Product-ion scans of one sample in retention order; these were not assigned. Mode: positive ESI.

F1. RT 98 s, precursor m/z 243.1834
58.013	2
79.027	1
81.069	6
82.072	2
84.082	10
85.065	3
85.085	1
95.085	4
98.097	2
101.020	2
102.091	100
103.058	2
103.095	4
105.073	1
108.090	3
109.028	2
109.069	2
123.117	24
124.118	3
124.136	2
128.107	10
184.169	2

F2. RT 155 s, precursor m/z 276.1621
79.023	4
80.053	6
81.045	4
92.050	26
95.059	10
98.061	9
107.061	4
108.045	77
116.069	5
122.073	12
124.087	100
125.070	10
125.094	5
149.021	4
156.011	58
183.150	6
186.032	59
204.044	59
205.051	4
212.140	4
213.114	34
219.057	4

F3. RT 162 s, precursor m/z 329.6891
104.052	4
110.073	5
112.087	8
115.087	14
127.087	6
138.064	8
140.083	5
155.082	11
169.107	6
172.107	8
197.104	100
198.106	12
211.154	4
214.130	66
215.136	15
216.145	4
268.176	4
285.202	21
286.207	6
296.170	4
312.215	6
313.197	17

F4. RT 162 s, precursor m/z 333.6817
110.071	100
111.075	5
118.086	9
127.050	8
159.113	7
162.066	6
165.077	5
179.093	7
187.108	5
189.077	5
190.061	14
195.077	5
205.119	6
207.087	55
208.089	9
217.071	7
220.145	5
224.115	10
235.083	26
252.109	33
314.117	5
331.152	14

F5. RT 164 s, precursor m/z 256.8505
79.055	4
81.070	6
84.081	16
85.087	5
95.088	7
99.042	13
101.025	6
102.091	100
103.095	8
104.095	5
108.093	4
115.957	4
123.117	27
124.122	4
128.107	10
129.118	5
134.942	4
145.049	48
146.054	5
184.167	6
202.108	26
203.114	6

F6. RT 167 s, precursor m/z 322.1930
81.068	6
84.080	11
98.855	8
99.044	8
101.022	14
102.091	51
123.116	13
141.022	7
141.110	6
145.047	31
145.085	6
149.070	7
153.151	6
159.040	8
185.129	7
202.107	100
203.052	6
203.112	11
228.120	6
260.109	12
268.899	7
271.864	7

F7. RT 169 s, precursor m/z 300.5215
86.097	5
112.088	8
115.086	18
127.086	10
129.105	4
130.086	18
138.064	9
147.114	8
152.083	8
155.083	11
169.108	5
169.133	14
180.076	5
185.103	8
197.103	100
198.108	9
214.129	45
214.167	4
215.132	6
242.185	4
268.171	4
285.201	13

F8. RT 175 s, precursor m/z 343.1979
81.070	14
92.053	12
99.047	20
102.090	12
123.116	30
125.075	11
145.048	100
146.051	22
156.105	13
158.929	11
163.075	12
183.149	11
202.109	81
202.148	13
203.111	26
210.070	11
226.056	13
228.123	28
268.056	21
326.195	12
340.120	11
343.199	11

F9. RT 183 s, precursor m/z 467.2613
110.071	90
118.086	48
136.087	26
141.101	27
159.112	23
169.098	29
183.150	33
205.119	44
207.088	28
212.103	27
214.155	26
219.122	20
250.153	22
252.110	100
260.137	24
334.188	26
351.176	24
361.162	27
377.228	29
379.170	29
405.226	37
448.229	49

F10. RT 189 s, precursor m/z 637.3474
110.071	45
119.082	85
156.075	51
183.148	100
195.077	58
202.117	33
211.143	60
230.113	88
252.106	44
265.129	23
282.181	24
311.082	40
316.185	24
318.061	24
353.093	62
365.210	22
365.709	23
413.731	29
448.226	35
473.130	71
478.300	25
519.263	23

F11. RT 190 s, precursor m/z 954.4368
86.094	36
120.066	36
129.101	100
136.072	43
143.117	33
191.103	91
213.088	45
214.087	47
229.173	36
242.140	33
258.144	35
337.116	44
356.226	52
383.189	67
573.287	37
577.320	31
629.326	49
852.389	30
917.373	42
921.795	32
924.069	33
954.430	51

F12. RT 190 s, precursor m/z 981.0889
101.109	43
129.105	50
130.089	29
147.112	45
258.142	57
276.159	40
357.214	30
375.220	41
500.289	28
569.789	28
576.815	32
717.364	35
829.440	32
882.769	59
883.111	32
883.462	32
883.770	36
915.769	51
942.751	32
948.420	46
948.777	50
981.092	100

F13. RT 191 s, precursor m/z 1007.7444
129.101	77
147.113	36
258.147	44
276.155	47
286.149	39
375.218	48
526.290	32
759.473	37
811.427	33
876.773	31
877.116	52
909.429	50
910.095	37
910.431	45
942.095	43
942.427	54
942.763	53
943.093	53
943.409	32
975.088	63
975.418	64
1007.740	100

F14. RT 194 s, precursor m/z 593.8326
110.071	69
119.081	100
129.105	31
183.150	72
195.076	64
202.120	33
207.087	27
211.145	53
212.102	22
229.155	44
230.114	97
231.118	42
252.108	98
265.129	23
282.182	60
283.182	21
351.179	25
365.204	29
379.173	27
448.228	49
479.277	25
480.260	21

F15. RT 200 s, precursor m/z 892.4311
101.070	49
110.071	30
112.086	44
157.107	27
157.133	100
159.092	29
169.133	96
185.125	39
197.128	69
211.144	35
215.142	39
231.168	30
244.097	27
266.161	27
315.129	35
371.232	28
414.192	30
511.253	41
512.261	32
605.275	27
624.333	29
809.397	26

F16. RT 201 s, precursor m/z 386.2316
86.097	6
104.052	9
112.089	7
138.065	9
155.084	8
169.134	7
170.136	5
172.108	10
185.124	8
197.104	100
198.109	7
214.131	72
215.135	13
233.151	6
253.169	5
268.179	9
285.204	40
286.206	14
296.173	18
312.214	15
313.199	45
356.241	28

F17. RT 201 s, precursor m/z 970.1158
102.055	43
104.053	54
133.061	100
183.149	88
211.146	39
213.090	59
217.082	46
231.099	94
303.113	53
308.160	51
310.177	53
312.152	39
326.172	84
435.167	39
473.229	43
512.296	39
540.269	99
542.244	42
556.275	41
655.327	47
912.449	40
967.450	39

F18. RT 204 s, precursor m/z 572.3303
110.071	42
118.085	8
136.086	8
159.113	9
183.150	100
184.152	15
205.119	15
207.088	9
211.145	56
212.149	8
252.109	30
282.181	24
308.182	18
334.187	10
365.205	41
365.704	12
413.733	13
448.231	13
450.306	8
456.275	8
478.300	10
519.268	16

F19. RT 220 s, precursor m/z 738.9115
115.087	11
147.111	14
169.133	28
183.150	45
197.127	26
198.124	32
211.145	100
212.148	15
226.119	80
226.154	21
227.105	24
244.166	98
245.167	16
310.212	20
340.185	29
343.235	14
471.230	17
565.301	11
584.308	17
600.273	20
699.340	13
738.913	29

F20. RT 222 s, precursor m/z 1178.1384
115.087	26
129.100	29
138.056	39
168.065	37
169.132	32
170.142	25
185.165	37
197.128	47
198.119	25
204.088	66
213.158	30
226.118	63
310.214	100
311.216	48
366.134	58
381.284	26
512.210	35
974.006	60
1022.570	26
1071.550	45
1072.557	47
1178.143	45

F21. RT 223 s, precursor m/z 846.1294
110.072	48
136.075	100
169.131	66
183.112	48
183.150	85
195.077	38
197.130	37
205.117	80
211.143	58
228.134	87
230.112	77
252.108	48
280.165	92
282.180	67
298.174	60
426.232	39
448.227	36
456.769	50
464.221	37
532.784	49
729.400	38
804.433	54

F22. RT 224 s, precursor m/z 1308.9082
136.078	13
138.055	70
144.063	23
168.066	51
186.077	51
204.088	81
274.093	22
286.178	13
292.101	17
366.139	100
367.142	30
384.160	28
512.198	20
596.617	13
684.805	13
1202.170	15
1230.093	13
1294.727	14
1304.552	15
1305.807	13
1308.897	18
1308.917	13

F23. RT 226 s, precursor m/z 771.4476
129.102	11
171.114	9
181.097	11
199.107	8
263.139	100
264.141	18
268.130	7
286.140	7
294.180	8
444.236	11
484.786	7
583.838	7
626.385	8
626.885	7
631.375	9
640.374	12
640.879	8
641.385	6
725.449	6
753.442	10
754.445	6
771.445	27

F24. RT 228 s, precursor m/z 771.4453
110.074	9
129.103	23
136.077	21
171.112	16
181.097	11
185.091	13
197.126	12
199.106	20
214.129	11
221.095	9
261.124	9
263.138	100
264.145	9
312.194	12
476.283	9
484.785	16
533.809	11
575.350	9
617.376	10
631.367	12
640.371	14
753.442	15

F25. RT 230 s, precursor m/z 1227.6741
126.054	19
136.074	23
138.055	92
168.065	58
169.132	24
171.152	22
186.078	24
197.130	34
199.143	62
204.087	100
226.118	44
310.213	19
312.227	41
366.138	100
409.281	56
508.344	25
973.504	34
1071.563	25
1072.068	25
1072.564	25
1129.106	22
1227.672	64

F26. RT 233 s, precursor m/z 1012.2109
110.072	23
132.075	22
169.135	24
197.130	21
226.079	27
233.125	33
243.107	31
280.168	32
311.082	34
325.183	29
333.062	100
334.065	33
355.045	47
356.043	41
366.140	27
372.150	26
470.261	33
549.306	21
645.337	23
681.081	28
699.050	23
763.420	25

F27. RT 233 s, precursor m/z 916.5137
101.071	6
115.084	7
198.122	14
211.145	7
226.118	49
227.119	8
230.111	7
231.096	6
248.122	10
327.165	12
328.150	14
333.064	9
345.176	100
346.178	15
347.180	6
408.262	7
436.255	16
555.315	9
556.317	8
598.302	7
697.361	9
781.433	9

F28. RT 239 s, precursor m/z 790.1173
110.071	68
129.102	66
136.076	83
169.132	68
170.137	43
171.116	43
181.097	47
197.125	49
198.122	37
217.135	58
226.118	62
230.115	53
243.111	47
244.164	100
245.130	36
294.185	43
520.275	37
582.361	71
583.352	43
626.880	43
640.881	44
753.442	49

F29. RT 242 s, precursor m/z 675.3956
116.071	66
120.079	23
137.078	20
183.151	44
185.164	49
211.145	37
213.159	28
226.121	53
226.151	19
233.129	100
234.133	22
257.125	17
261.124	66
263.141	23
279.132	32
310.213	21
332.197	21
354.178	39
376.183	19
453.245	44
524.317	17
552.318	22

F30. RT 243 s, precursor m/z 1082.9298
101.071	52
110.071	68
136.076	60
169.135	68
197.128	61
230.112	56
252.109	49
280.168	53
282.184	56
298.176	73
356.195	92
366.141	44
426.234	87
448.233	48
485.238	61
598.323	44
694.378	45
729.403	64
785.441	54
839.446	47
862.479	100
863.483	43

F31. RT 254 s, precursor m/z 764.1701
115.084	31
120.083	40
129.102	100
133.061	73
169.135	33
197.100	25
198.122	34
199.129	26
201.122	28
217.135	58
226.118	43
226.156	26
227.066	30
245.130	29
268.131	26
294.178	42
339.239	25
507.222	46
626.387	26
640.371	28
668.394	31
753.442	26

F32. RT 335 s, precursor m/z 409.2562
72.910	7
117.073	9
145.049	11
145.066	10
165.095	10
187.144	8
202.097	9
212.155	7
232.974	9
235.136	8
239.174	8
270.168	8
295.076	11
310.873	8
315.178	8
324.187	8
338.205	7
349.174	10
355.838	8
372.348	8
407.236	8
409.255	100

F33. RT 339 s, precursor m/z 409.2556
77.041	6
82.946	6
97.039	6
107.048	7
115.055	7
121.119	8
123.082	7
135.081	6
135.115	6
138.990	8
147.111	6
217.067	6
235.114	7
236.283	7
239.158	7
246.144	6
263.160	6
349.167	6
351.190	8
375.030	7
407.156	6
409.255	100

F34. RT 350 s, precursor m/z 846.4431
85.029	1
111.043	3
119.086	100
120.088	9
129.056	4
133.065	3
135.080	42
136.082	5
147.065	7
159.092	2
187.143	2
209.091	2
281.138	21
282.142	6
283.142	2
295.113	2
415.212	63
416.214	17
417.216	6
432.236	1
437.194	37
438.193	2

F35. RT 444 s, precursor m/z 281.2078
95.073	8
97.066	8
109.064	8
121.031	19
123.120	7
124.118	7
127.111	8
133.101	7
134.032	5
149.023	100
150.026	14
174.095	6
178.081	6
189.167	6
190.871	9
201.919	8
203.850	7
204.870	6
216.965	6
217.868	6
220.121	7
227.901	6

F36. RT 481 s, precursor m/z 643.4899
89.056	2
184.070	2
209.157	2
213.050	2
221.977	2
246.818	2
279.228	2
301.216	2
331.223	17
332.226	7
333.130	2
333.240	100
334.242	19
335.239	2
337.207	2
343.224	2
361.150	2
376.752	2
459.349	2
510.715	2
604.366	2
641.433	2

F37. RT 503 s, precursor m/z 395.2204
116.972	63
116.983	47
118.969	28
132.996	28
145.012	26
147.012	30
157.017	26
158.995	36
170.995	62
173.012	60
174.990	100
176.989	27
177.001	40
181.050	30
185.011	41
187.025	28
189.007	100
191.003	58
199.004	25
199.026	29
203.021	32
313.164	26

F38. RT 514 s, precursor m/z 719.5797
80.947	6
87.044	7
137.103	6
164.121	6
184.072	9
184.890	9
197.076	7
219.908	6
263.180	6
294.945	7
299.246	6
327.228	8
343.030	5
361.274	8
363.161	6
365.110	9
382.295	7
520.371	6
577.519	7
717.488	7
717.581	6
719.580	100

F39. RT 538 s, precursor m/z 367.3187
95.042	6
95.087	10
97.117	5
99.078	5
109.100	11
132.060	6
162.097	7
177.125	7
203.056	6
203.104	7
205.967	5
211.149	5
224.085	6
253.087	5
285.008	4
287.200	5
296.159	7
331.132	4
353.188	6
365.105	11
365.348	5
367.320	100

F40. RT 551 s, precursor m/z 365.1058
50.080	9
70.031	9
104.103	12
104.965	10
116.980	10
147.121	9
149.029	16
155.041	10
175.036	11
184.076	13
184.888	27
196.108	11
203.050	12
216.108	13
226.975	10
233.116	11
264.264	11
279.833	11
285.283	15
335.185	11
348.107	10
365.106	100

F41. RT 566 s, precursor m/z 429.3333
82.946	3
119.088	4
121.960	3
148.024	3
154.085	4
161.018	3
165.021	3
175.920	3
185.053	4
227.094	3
293.221	3
296.299	3
314.204	4
317.207	14
318.219	5
339.191	3
344.954	3
357.125	3
365.105	3
385.991	4
426.202	3
429.332	100

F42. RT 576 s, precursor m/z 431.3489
107.075	6
111.084	9
139.051	7
158.093	7
184.886	6
191.110	7
210.989	7
215.002	6
226.894	6
283.269	7
297.128	7
333.016	6
347.154	7
347.328	7
365.103	18
366.108	7
371.757	6
387.313	9
429.282	6
429.325	7
429.364	7
431.347	100

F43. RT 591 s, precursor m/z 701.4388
86.100	2
95.062	2
98.979	2
113.058	2
119.086	3
124.997	3
131.032	2
184.073	50
185.074	2
264.264	3
316.959	2
340.986	2
346.906	2
365.102	3
419.177	2
425.243	2
465.322	2
630.356	2
636.159	2
653.091	2
681.481	2
701.440	100

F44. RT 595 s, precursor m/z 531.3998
119.093	12
123.082	13
131.077	13
135.002	12
193.078	11
197.082	11
199.169	17
214.012	12
221.025	14
226.946	18
229.178	11
277.146	13
329.192	13
360.261	13
365.107	100
365.776	12
366.112	12
415.960	15
485.435	13
529.393	17
529.426	14
531.408	48

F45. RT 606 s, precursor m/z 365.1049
112.050	8
121.103	7
147.084	7
158.967	12
162.135	7
163.996	9
165.995	7
171.982	7
184.887	10
195.135	7
205.089	8
226.957	7
265.283	9
275.124	10
317.206	7
319.231	7
322.350	8
324.366	7
325.169	9
327.247	9
363.245	8
365.106	100

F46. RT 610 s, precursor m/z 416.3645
87.051	8
89.058	10
103.041	10
111.119	7
122.072	13
135.084	8
150.066	34
150.101	8
151.075	100
152.079	12
189.096	9
191.107	17
200.878	9
206.124	8
228.015	7
229.151	8
255.112	8
307.176	8
311.216	9
325.201	8
328.082	10
416.360	20

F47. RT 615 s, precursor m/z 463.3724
133.990	9
138.122	9
158.962	20
162.994	9
196.861	8
233.098	9
235.142	7
240.090	8
271.952	7
275.814	7
276.957	8
284.937	9
291.224	11
311.122	7
327.222	8
345.138	12
365.106	8
397.099	8
406.190	8
417.294	8
461.414	7
463.372	100

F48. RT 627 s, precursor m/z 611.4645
109.069	3
139.959	3
153.090	3
157.103	3
209.113	3
210.093	3
237.110	3
285.804	3
294.943	3
319.231	4
331.121	3
331.225	20
332.225	7
503.397	3
534.164	4
579.429	3
595.749	3
608.419	100
609.341	4
609.421	89
609.561	3
611.465	43

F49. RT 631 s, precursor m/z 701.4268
119.049	4
147.111	4
163.108	4
228.149	6
269.130	3
296.152	4
365.090	3
481.238	4
497.275	5
535.434	6
568.346	4
604.522	4
635.520	4
637.472	6
645.363	100
645.500	3
645.799	4
646.368	61
647.372	15
648.387	5
698.443	4
699.505	4

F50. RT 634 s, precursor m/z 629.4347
97.097	13
103.073	13
124.092	13
155.145	11
165.133	12
177.100	14
181.124	14
192.147	14
233.192	11
236.237	13
257.256	12
321.237	24
339.295	12
349.219	13
371.228	12
377.265	19
395.211	12
561.448	100
562.445	34
563.456	17
596.892	14
627.529	19

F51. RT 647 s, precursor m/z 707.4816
88.050	10
90.982	8
147.082	6
163.083	10
175.117	9
247.213	11
289.255	7
291.229	7
323.236	9
335.174	12
348.333	6
355.144	7
355.260	6
359.258	6
403.171	8
551.339	8
639.494	100
640.495	29
641.501	7
670.456	7
703.525	6
704.567	9

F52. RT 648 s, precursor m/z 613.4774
95.052	6
139.109	5
165.125	5
167.137	6
195.115	5
197.111	6
203.132	5
205.111	6
209.117	5
218.945	6
227.043	5
244.217	5
253.223	6
281.257	6
283.261	5
285.007	5
302.068	6
331.223	63
332.229	7
533.717	5
563.904	5
613.480	100

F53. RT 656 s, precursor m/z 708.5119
247.202	2
383.148	2
439.203	20
440.206	6
495.192	2
495.267	81
496.268	29
496.342	2
497.273	10
551.327	100
552.332	33
553.335	9
554.335	2
607.390	84
608.394	43
609.398	12
610.395	2
663.454	75
664.455	39
665.458	12
666.462	2
708.512	4

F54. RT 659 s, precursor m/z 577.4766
106.947	15
147.122	21
156.139	20
158.078	19
161.094	18
185.152	13
188.088	14
205.194	19
227.130	14
231.135	16
237.078	15
249.184	19
262.253	16
272.151	13
284.132	18
287.142	14
327.227	29
360.441	17
493.847	13
533.546	15
560.543	14
577.480	100

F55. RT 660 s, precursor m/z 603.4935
99.080	5
205.191	5
207.100	6
208.106	7
233.012	6
255.232	9
256.234	7
261.218	5
278.086	6
307.262	6
349.171	5
367.190	5
396.164	5
435.314	5
547.685	4
600.514	6
601.305	5
601.426	5
601.463	5
601.494	5
601.547	6
603.493	100

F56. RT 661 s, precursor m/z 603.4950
153.055	5
247.043	5
249.118	5
255.235	12
256.236	6
257.244	3
258.157	4
270.198	5
285.136	5
360.254	6
365.099	3
365.221	5
420.195	4
429.372	4
545.451	3
573.353	6
575.278	5
586.195	6
595.074	5
601.346	5
601.480	10
603.497	100

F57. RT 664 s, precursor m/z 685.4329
87.971	10
90.976	8
187.168	8
192.076	8
227.136	8
255.211	10
321.241	9
330.676	7
361.258	9
410.174	8
422.374	8
552.334	8
609.386	9
614.318	8
615.496	100
616.498	77
616.609	9
617.498	27
624.068	10
662.334	10
683.470	9
685.436	61

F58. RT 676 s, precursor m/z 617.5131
87.044	6
97.063	7
117.060	9
121.062	6
149.095	8
173.103	6
177.120	6
207.138	6
245.116	6
247.209	11
248.216	6
251.112	6
255.227	13
269.249	6
283.273	7
284.271	8
289.226	7
291.232	8
308.268	8
317.391	7
457.091	6
617.509	100

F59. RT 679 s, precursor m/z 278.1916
91.053	16
117.068	11
129.071	10
130.069	14
130.092	23
149.023	100
158.952	11
164.091	11
165.066	17
178.076	13
178.164	12
184.014	13
190.084	13
192.090	12
201.041	11
203.082	17
204.098	11
205.110	18
218.112	27
219.058	18
219.118	11
278.191	12

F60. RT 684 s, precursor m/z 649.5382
101.061	8
231.063	5
246.119	5
309.279	10
310.283	5
324.352	5
325.101	4
342.264	5
365.133	7
375.319	4
402.278	4
406.151	5
453.312	4
459.346	4
523.344	4
549.427	7
579.486	6
601.449	4
633.204	4
633.374	4
647.421	11
649.539	100

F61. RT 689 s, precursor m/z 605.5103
101.069	5
158.967	7
176.993	6
224.198	5
247.091	6
282.281	5
284.810	5
301.247	6
311.283	5
327.227	9
337.171	6
348.871	5
365.118	6
371.171	6
439.144	5
440.232	5
462.060	5
509.365	5
566.760	6
603.404	6
603.938	5
605.510	100

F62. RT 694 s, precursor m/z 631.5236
111.105	11
133.085	10
171.001	10
172.982	11
269.261	12
283.276	8
284.267	9
307.131	7
309.162	9
316.287	9
319.111	8
446.322	7
452.259	7
460.343	7
497.275	7
547.189	8
583.546	7
589.376	7
613.555	8
629.425	7
629.573	7
631.523	100

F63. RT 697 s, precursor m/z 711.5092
90.976	20
179.069	9
237.069	13
327.223	12
327.259	9
358.253	9
424.235	12
463.201	9
523.927	10
524.860	9
596.049	10
622.544	9
628.451	12
643.527	100
643.614	9
644.529	43
644.736	9
645.528	23
708.579	12
708.674	9
709.437	12
709.583	14

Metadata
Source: Homo sapiens
Acquired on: maXis
Run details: material: breast milk; method: RPLC positive mode, maXis impact HD
Title: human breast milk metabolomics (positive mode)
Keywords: breast milk, prenatal, drugs
Repository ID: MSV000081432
